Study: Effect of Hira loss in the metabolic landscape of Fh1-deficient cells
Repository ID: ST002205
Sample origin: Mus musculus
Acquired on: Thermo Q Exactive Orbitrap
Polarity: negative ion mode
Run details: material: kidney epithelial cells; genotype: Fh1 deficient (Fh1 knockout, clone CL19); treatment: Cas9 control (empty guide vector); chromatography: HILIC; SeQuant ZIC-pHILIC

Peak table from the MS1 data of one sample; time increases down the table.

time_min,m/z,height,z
1.62,181.070,2.0e5,-
1.62,136.071,2.0e5,-
1.62,299.114,1.9e5,-
1.62,187.109,1.9e5,-
1.62,271.083,1.8e5,-
1.62,196.098,1.8e5,-
1.62,172.062,1.5e5,-
1.62,324.146,7.7e4,-
1.64,176.039,7.0e5,-
1.64,217.120,5.1e5,-
1.64,409.109,3.7e5,1
1.64,189.077,2.6e5,-
1.64,242.104,2.3e5,-
1.64,205.065,2.1e5,-
1.64,201.088,1.9e5,-
1.64,145.014,1.8e5,-
1.64,270.099,1.7e5,-
1.64,272.115,1.6e5,-
1.64,170.046,1.5e5,-
1.64,178.816,1.5e5,-
1.64,132.868,1.4e5,-
1.64,186.077,1.4e5,-
1.64,219.088,1.3e5,-
1.64,82.070,1.3e5,-
1.66,185.046,5.8e5,-
1.66,165.020,5.7e5,-
1.66,244.120,5.2e5,-
1.66,244.131,1.5e5,-
1.66,94.993,1.5e5,-
1.66,202.081,1.1e5,-
1.66,74.025,1.1e5,-
1.66,237.092,1.1e5,-
1.68,281.100,6.6e5,-
1.68,289.088,6.0e5,-
1.68,306.077,3.7e5,-
1.68,322.078,3.0e5,-
1.68,88.040,2.7e5,-
1.68,146.083,2.0e5,-
1.68,317.083,1.8e5,-
1.68,183.020,1.8e5,-
